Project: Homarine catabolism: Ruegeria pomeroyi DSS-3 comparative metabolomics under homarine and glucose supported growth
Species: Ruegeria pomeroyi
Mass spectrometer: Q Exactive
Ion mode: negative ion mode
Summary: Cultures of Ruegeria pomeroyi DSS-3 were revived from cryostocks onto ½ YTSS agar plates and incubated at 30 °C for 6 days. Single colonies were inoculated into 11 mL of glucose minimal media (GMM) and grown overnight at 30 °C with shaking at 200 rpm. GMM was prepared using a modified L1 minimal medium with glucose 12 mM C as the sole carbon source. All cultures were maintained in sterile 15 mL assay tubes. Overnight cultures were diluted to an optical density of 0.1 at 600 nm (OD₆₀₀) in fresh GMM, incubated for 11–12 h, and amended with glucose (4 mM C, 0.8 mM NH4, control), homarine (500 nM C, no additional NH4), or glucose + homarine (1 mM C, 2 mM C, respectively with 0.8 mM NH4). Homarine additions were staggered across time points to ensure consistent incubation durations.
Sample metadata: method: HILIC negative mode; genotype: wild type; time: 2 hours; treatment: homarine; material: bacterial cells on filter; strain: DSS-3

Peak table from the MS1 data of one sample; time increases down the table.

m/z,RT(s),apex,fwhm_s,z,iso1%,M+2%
117.9276,371,4.0e4,13,-,-,-
306.0579,372,2.2e5,27,-,-,-
76.0109,372,5.1e4,17,-,-,-
243.0620,373,3.2e5,24,-,-,-
61.0167,373,1.1e5,5,-,-,-
279.0389,373,7.8e4,26,-,-,-
381.0063,373,4.9e4,22,-,-,-
101.0344,373,3.6e4,18,-,-,-
108.9951,374,8.6e4,29,-,-,-
226.8774,374,4.6e4,25,-,-,-
61.0359,375,1.0e5,6,-,-,-
336.8987,375,5.3e4,55,-,-,-
286.9118,375,3.8e4,4,-,-,-
143.1067,376,1.2e5,118,-,-,-
152.0344,376,3.6e4,7,-,-,-
265.1572,377,4.0e4,16,-,-,-
234.9213,378,4.7e4,12,-,-,-
61.0166,379,1.1e5,13,-,-,-
114.9348,379,4.5e4,5,-,-,-
173.0825,380,4.3e5,5,-,-,-
198.0779,380,4.3e5,4,-,-,-
138.0663,380,4.2e5,5,-,-,-
161.0460,380,4.1e5,5,-,-,-
121.0396,380,3.8e5,4,-,-,-
160.0508,380,3.6e5,5,-,-,-
135.0553,380,3.6e5,5,-,-,-
190.0728,380,3.5e5,5,-,-,-
187.0619,380,3.5e5,5,-,-,-
179.0568,380,3.4e5,6,-,-,-
184.0622,380,3.4e5,5,-,-,-
191.0933,380,3.1e5,5,-,-,-
174.0777,380,3.1e5,4,-,-,-
162.0776,380,3.1e5,4,-,-,-
146.0350,380,3.0e5,4,-,-,-
204.0886,380,3.0e5,6,-,-,-
96.0555,380,3.0e5,4,-,-,-
161.0824,380,2.9e5,4,-,-,-
158.0463,380,2.9e5,6,-,-,-
225.0891,380,2.9e5,5,-,-,-
151.0615,380,2.9e5,5,-,-,-
201.0777,380,2.8e5,6,-,-,-
213.0887,380,2.7e5,6,-,-,-
160.0618,380,2.6e5,4,-,-,-
185.0825,380,2.6e5,5,-,-,-
228.0887,380,2.6e5,6,-,-,-
116.0243,380,2.6e5,4,-,-,-
166.0613,380,2.5e5,5,-,-,-
158.0714,380,2.5e5,5,-,-,-
243.1000,380,2.5e5,8,-,-,-
134.0460,380,2.4e5,6,-,-,-
188.0933,380,2.4e5,4,-,-,-
210.0782,380,2.3e5,5,-,-,-
89.0133,380,2.3e5,5,-,-,-
203.0933,380,2.2e5,3,-,-,-
148.0618,380,2.2e5,5,-,-,-
156.0558,380,2.1e5,5,-,-,-
93.0082,380,2.1e5,4,-,-,-
173.0460,380,2.1e5,5,-,-,-
164.0457,380,2.0e5,4,-,-,-
165.0773,380,1.9e5,5,-,-,-
164.0820,380,1.9e5,5,-,-,-
97.0395,380,1.8e5,10,-,-,-
137.0346,380,1.8e5,5,-,-,-
199.0733,380,1.8e5,8,-,-,-
201.0889,380,1.8e5,5,-,-,-
188.0571,380,1.8e5,5,-,-,-
119.0603,380,1.8e5,6,-,-,-
183.0669,380,1.7e5,5,-,-,-
227.1046,380,1.7e5,5,-,-,-
117.0194,380,1.7e5,6,-,-,-
139.0502,380,1.6e5,6,-,-,-
219.0883,380,1.6e5,6,-,-,-
122.0712,380,1.6e5,6,-,-,-
95.0602,380,1.5e5,5,-,-,-
110.0236,380,1.5e5,8,-,-,-
211.0732,380,1.5e5,8,-,-,-
239.1049,380,1.5e5,10,-,-,-
217.0726,380,1.5e5,8,-,-,-
123.0664,380,1.4e5,8,-,-,-
159.0301,380,1.4e5,10,-,-,-
196.0621,380,1.3e5,5,-,-,-
94.0286,380,1.3e5,9,-,-,-
123.0189,380,1.2e5,12,-,-,-
152.0456,380,1.2e5,6,-,-,-
169.0511,380,1.1e5,8,-,-,-
150.0299,380,1.1e5,11,-,-,-
142.0401,380,1.1e5,10,-,-,-
151.0503,380,1.1e5,5,-,-,-
137.0458,380,1.1e5,10,-,-,-
138.0298,380,1.0e5,10,-,-,-
271.0952,380,9.6e4,6,-,-,-
187.0731,380,9.5e4,5,-,-,-
140.0455,380,8.4e4,10,-,-,-
129.0597,380,7.0e4,12,-,-,-
112.0504,380,5.3e4,18,-,-,-
94.0398,381,7.6e4,10,-,-,-
78.9177,381,4.1e4,34,-,-,-
79.0290,381,3.5e4,8,-,-,-
66.0085,382,3.7e5,4,-,-,-
108.0191,382,1.5e5,11,-,-,-
61.0016,382,1.5e5,7,-,-,-
114.0185,385,1.3e5,13,-,-,-
76.9868,385,1.1e5,7,-,-,-
94.0035,385,6.1e4,32,-,-,-
61.0095,385,4.2e4,13,-,-,-
100.0028,385,3.8e4,5,-,-,-
129.0295,385,3.5e4,8,-,-,-
116.0342,386,5.7e4,30,-,-,-
122.0348,388,2.9e5,6,-,-,-
216.0886,388,2.2e5,7,-,-,-
133.0397,388,2.2e5,6,-,-,-
119.0240,388,1.9e5,5,-,-,-
176.0821,388,5.7e4,6,-,-,-
366.0353,393,3.5e4,11,-,-,-
96.9762,394,4.2e5,13,-,-,-
214.0812,394,1.2e5,10,-,-,-
194.9393,395,1.7e5,16,-,-,-
61.0163,395,1.1e5,6,-,-,-
115.0057,395,4.6e4,20,-,-,-
234.9322,395,3.7e4,6,-,-,-
226.8760,396,3.5e4,10,-,-,-
85.0395,396,5.4e4,27,-,-,-
138.0663,397,4.2e5,4,-,-,-
146.0714,397,4.2e5,4,-,-,-
173.0825,397,4.1e5,4,-,-,-
149.0459,397,4.1e5,4,-,-,-
95.0238,397,4.1e5,4,-,-,-
189.0775,397,4.0e5,4,-,-,-
172.0621,397,3.8e5,5,-,-,-
202.0728,397,3.5e5,5,-,-,-
133.0397,397,3.4e5,5,-,-,-
110.0348,397,3.4e5,11,-,-,-
144.0557,397,3.3e5,4,-,-,-
198.0780,397,3.3e5,5,-,-,-
90.0086,397,3.1e5,7,-,-,-
160.0508,397,3.1e5,6,-,-,-
108.0192,397,2.9e5,4,-,-,-
191.0932,397,2.9e5,4,-,-,-
161.0459,397,2.9e5,4,-,-,-
121.0396,397,2.9e5,7,-,-,-
134.0713,397,2.8e5,4,-,-,-
162.0777,397,2.6e5,5,-,-,-
190.0729,397,2.6e5,5,-,-,-
135.0554,397,2.5e5,6,-,-,-
161.0825,397,2.5e5,5,-,-,-
187.0619,397,2.3e5,7,-,-,-
174.0778,397,2.3e5,6,-,-,-
225.0892,397,2.3e5,8,-,-,-
96.0555,397,2.1e5,5,-,-,-
158.0463,397,2.1e5,8,-,-,-
185.0825,397,2.1e5,4,-,-,-
165.0773,397,2.0e5,8,-,-,-
201.0774,397,2.0e5,10,-,-,-
173.0460,397,1.9e5,6,-,-,-
146.0350,397,1.9e5,5,-,-,-
204.0886,397,1.9e5,4,-,-,-
111.0552,397,1.9e5,6,-,-,-
116.0243,397,1.9e5,6,-,-,-
151.0616,397,1.9e5,5,-,-,-
67.0289,397,1.8e5,4,-,-,-
164.0821,397,1.7e5,6,-,-,-
93.0082,397,1.6e5,7,-,-,-
125.0346,397,1.6e5,5,-,-,-
188.0931,397,1.5e5,6,-,-,-
158.0715,397,1.5e5,6,-,-,-
139.0503,397,1.5e5,6,-,-,-
119.0603,397,1.5e5,7,-,-,-
123.0665,397,1.5e5,6,-,-,-
137.0458,397,1.5e5,6,-,-,-
191.0567,397,1.4e5,5,-,-,-
156.0557,397,1.4e5,6,-,-,-
164.0457,397,1.4e5,5,-,-,-
152.0457,397,1.4e5,7,-,-,-
137.0346,397,1.4e5,4,-,-,-
84.0191,397,1.4e5,4,-,-,-
199.0732,397,1.3e5,8,-,-,-
127.0502,397,1.3e5,4,-,-,-
184.0620,397,1.2e5,7,-,-,-
89.0133,397,1.2e5,6,-,-,-
138.0299,397,1.1e5,5,-,-,-
151.0504,397,1.1e5,10,-,-,-
150.0300,397,1.1e5,6,-,-,-
210.0781,397,1.1e5,9,-,-,-
104.0242,397,1.1e5,6,-,-,-
69.0082,397,1.1e5,14,-,-,-
98.0348,397,9.6e4,10,-,-,-
140.0455,397,9.2e4,5,-,-,-
123.0189,397,8.7e4,8,-,-,-
119.0346,397,7.4e4,6,-,-,-
126.0298,397,7.3e4,10,-,-,-
113.0345,397,7.2e4,9,-,-,-
72.9919,397,5.2e4,10,-,-,-
100.0028,397,4.0e4,12,-,-,-
114.9351,398,4.7e4,34,-,-,-
312.8993,398,4.0e4,16,-,-,-
61.0006,399,2.3e5,16,-,-,-
61.0167,399,1.1e5,6,-,-,-
78.9177,399,4.2e4,8,-,-,-
332.8841,399,3.9e4,30,-,-,-
117.9276,399,3.7e4,32,-,-,-
195.9053,400,4.3e4,17,-,-,-
61.9981,403,8.7e4,18,-,-,-
171.1018,404,3.4e4,6,-,-,-
226.8717,405,4.6e4,47,-,-,-
234.9322,405,4.4e4,9,-,-,-
61.0262,405,3.9e4,14,-,-,-
165.0186,407,8.7e4,57,-,-,-
96.9762,408,4.1e5,16,-,-,-
169.0975,408,8.5e4,75,-,-,-
325.1842,408,5.6e4,30,-,-,-
235.9533,409,1.6e5,59,-,-,-
370.8687,409,6.6e4,4,-,-,-
293.8911,410,4.3e4,56,-,-,-
292.8915,411,1.7e5,49,-,-,-
66.0085,412,1.3e5,6,-,-,-
108.0191,412,1.2e5,8,-,-,-
152.0456,412,5.8e4,16,-,-,-
183.0669,414,4.5e4,11,-,-,-
120.0193,414,4.3e4,9,-,-,-
248.0799,415,4.3e4,15,-,-,-
134.0349,416,4.3e5,7,-,-,-
135.0666,416,4.1e5,5,-,-,-
148.0507,416,4.1e5,4,-,-,-
171.0668,416,3.9e5,4,-,-,-
147.0666,416,3.6e5,4,-,-,-
131.0353,416,3.5e5,4,-,-,-
157.0510,416,3.5e5,4,-,-,-
175.0617,416,2.9e5,4,-,-,-
159.0667,416,2.9e5,4,-,-,-
150.0663,416,2.4e5,9,-,-,-
122.0348,416,2.3e5,4,-,-,-
162.0665,416,2.0e5,4,-,-,-
172.0620,416,1.9e5,5,-,-,-
119.0239,416,1.9e5,6,-,-,-
146.0714,416,1.9e5,4,-,-,-
200.0936,416,1.9e5,8,-,-,-
189.0774,416,1.6e5,6,-,-,-
149.0458,416,1.5e5,4,-,-,-
133.0396,416,1.4e5,5,-,-,-
108.0555,416,1.4e5,10,-,-,-
161.0459,416,1.3e5,6,-,-,-
90.0085,416,1.2e5,6,-,-,-
174.0776,416,1.2e5,7,-,-,-
187.0618,416,1.2e5,6,-,-,-
198.0779,416,1.1e5,5,-,-,-
216.0885,416,1.1e5,7,-,-,-
146.0350,416,1.1e5,5,-,-,-
190.0728,416,1.1e5,7,-,-,-
135.0553,416,1.0e5,5,-,-,-
201.0775,416,9.5e4,7,-,-,-
160.0507,416,9.5e4,6,-,-,-
225.0890,416,8.8e4,12,-,-,-
204.0885,416,8.5e4,8,-,-,-
185.0824,416,8.4e4,4,-,-,-
165.0773,416,8.0e4,12,-,-,-
191.0568,416,7.3e4,6,-,-,-
161.0824,416,6.7e4,16,-,-,-
150.0299,416,6.7e4,7,-,-,-
134.0465,416,6.0e4,5,-,-,-
140.0455,416,4.8e4,12,-,-,-
158.0715,416,4.5e4,12,-,-,-
313.9310,418,1.1e5,54,-,-,-
85.0282,419,1.1e5,56,-,-,-
195.9053,420,4.3e4,24,-,-,-
157.0113,420,3.5e4,33,-,-,-
218.9630,422,4.7e4,40,-,-,-
123.9009,423,7.3e4,55,-,-,-
214.0811,424,9.7e4,21,-,-,-
127.0502,424,4.2e4,7,-,-,-
130.0862,425,1.8e5,10,-,-,-
104.0242,426,4.1e4,16,-,-,-
135.0553,426,5.2e4,8,-,-,-
202.0727,426,4.4e4,10,-,-,-
256.0859,427,6.2e4,36,-,-,-
115.0389,428,5.1e4,16,-,-,-
130.0863,429,1.7e5,7,-,-,-
164.0344,429,7.6e4,47,-,-,-
140.9851,431,1.5e5,36,-,-,-
159.0290,433,1.4e5,15,-,-,-
117.9276,433,3.5e4,5,-,-,-
85.0395,433,3.5e4,8,-,-,-
98.9478,434,4.0e5,99,-,-,-
300.9633,434,5.7e4,11,-,-,-
302.0005,435,1.3e5,16,-,-,-
79.9561,435,5.2e4,27,-,-,-
168.0328,435,4.7e4,13,-,-,-
184.0621,435,4.7e4,8,-,-,-
150.0163,435,4.2e4,11,-,-,-
379.9779,435,3.9e4,10,-,-,-
84.9894,435,3.6e4,22,-,-,-
61.0173,436,1.1e5,15,-,-,-
144.0293,436,5.9e4,18,-,-,-
136.0394,436,5.8e4,11,-,-,-
129.0012,436,3.9e4,16,-,-,-
126.0186,436,3.7e4,14,-,-,-
108.9864,436,3.6e4,9,-,-,-
66.0085,437,1.2e5,8,-,-,-
124.9903,437,1.1e5,17,-,-,-
95.9830,437,1.1e5,8,-,-,-
128.9928,437,9.4e4,15,-,-,-
202.0728,437,6.0e4,5,-,-,-
133.0396,437,5.8e4,13,-,-,-
164.0820,437,3.4e4,15,-,-,-
145.0510,438,3.4e5,9,-,-,-
121.0509,438,3.1e5,8,-,-,-
120.0556,438,3.0e5,9,-,-,-
118.0399,438,2.4e5,9,-,-,-
171.0668,438,2.2e5,9,-,-,-
130.0400,438,2.1e5,9,-,-,-
148.0506,438,2.0e5,8,-,-,-
131.0353,438,1.9e5,8,-,-,-
133.0509,438,1.9e5,9,-,-,-
157.0511,438,1.9e5,8,-,-,-
159.0667,438,1.6e5,8,-,-,-
122.0348,438,1.4e5,9,-,-,-
135.0666,438,1.4e5,8,-,-,-
186.0778,438,1.3e5,8,-,-,-
175.0618,438,1.2e5,8,-,-,-
147.0667,438,1.2e5,11,-,-,-
173.0824,438,1.2e5,9,-,-,-
146.0714,438,1.0e5,8,-,-,-
162.0665,438,1.0e5,8,-,-,-
144.0557,438,9.8e4,8,-,-,-
108.0555,438,9.4e4,10,-,-,-
96.0555,438,9.1e4,8,-,-,-
198.0780,438,8.2e4,15,-,-,-
177.0774,438,8.0e4,8,-,-,-
90.0086,438,7.2e4,8,-,-,-
121.0396,438,7.1e4,8,-,-,-
160.0507,438,6.6e4,5,-,-,-
89.0133,438,5.3e4,6,-,-,-
210.0782,438,5.0e4,15,-,-,-
185.0823,438,4.9e4,8,-,-,-
135.0553,438,4.8e4,12,-,-,-
158.0462,438,4.7e4,7,-,-,-
150.0299,438,4.4e4,15,-,-,-
183.0669,438,5.3e4,7,-,-,-
156.0558,438,5.0e4,6,-,-,-
200.0936,438,5.0e4,11,-,-,-
182.0486,439,1.5e5,15,-,-,-
210.0590,439,9.0e4,23,-,-,-
95.9510,439,6.8e4,13,-,-,-
61.0166,440,1.6e5,5,-,-,-
214.0813,440,1.2e5,6,-,-,-
122.9746,441,8.0e4,17,-,-,-
176.0558,441,7.3e4,17,-,-,-
78.9176,441,3.9e4,5,-,-,-
210.9312,441,3.6e4,17,-,-,-
151.0616,442,3.2e5,16,-,-,-
162.0413,442,1.9e5,14,-,-,-
325.0278,442,6.9e4,15,-,-,-
195.9054,442,4.3e4,7,-,-,-
137.9857,442,4.1e4,18,-,-,-
134.9721,443,5.1e4,45,-,-,-
206.0464,443,3.5e4,15,-,-,-
239.1399,444,9.4e4,143,-,-,-
104.0242,444,4.1e4,8,-,-,-
139.0503,444,4.0e4,16,-,-,-
141.0005,445,7.3e4,23,-,-,-
121.0032,445,3.9e4,12,-,-,-
194.9053,446,1.9e5,77,-,-,-
208.9341,447,8.8e4,11,-,-,-
88.9868,447,5.6e4,94,-,-,-
131.0833,448,2.1e5,15,-,-,-
115.0326,448,7.3e4,14,-,-,-
332.8842,448,4.0e4,24,-,-,-
116.0342,448,3.9e4,42,-,-,-
310.9021,449,2.8e5,18,1,19,-
234.9212,449,6.4e4,22,-,-,-
370.8687,449,4.9e4,20,-,-,-
72.0079,449,4.2e4,7,-,-,-
120.0193,449,3.6e4,7,-,-,-
174.9539,450,2.6e5,70,-,-,-
292.8915,450,1.8e5,19,-,-,-
155.9460,450,1.3e5,19,-,-,-
78.9656,450,1.3e5,109,-,-,-
128.0090,450,4.6e4,32,-,-,-
234.9321,450,3.8e4,10,-,-,-
233.9239,450,1.1e5,16,-,-,-
170.9960,450,9.7e4,24,-,-,-
78.9176,452,2.0e5,4,-,-,-
156.9433,452,8.6e4,20,-,-,-
286.9119,452,4.7e4,52,-,-,-
136.9356,452,3.5e4,14,-,-,-
292.1919,452,5.5e4,13,-,-,-
115.0057,452,5.2e4,16,-,-,-
173.9567,453,3.7e5,61,1,16,-
95.9749,453,9.4e4,104,-,-,-
293.8912,453,4.4e4,7,-,-,-
61.0104,453,4.0e4,20,-,-,-
312.8991,453,3.9e4,14,-,-,-
127.0502,453,3.8e4,14,-,-,-
272.8833,454,4.3e4,18,-,-,-
214.0801,455,1.3e5,60,-,-,-
119.0158,455,4.4e4,17,-,-,-
131.0352,456,2.2e5,6,-,-,-
175.0617,456,1.2e5,5,-,-,-
108.0191,456,1.1e5,8,-,-,-
76.9868,456,6.5e4,16,-,-,-
84.0191,456,5.8e4,10,-,-,-
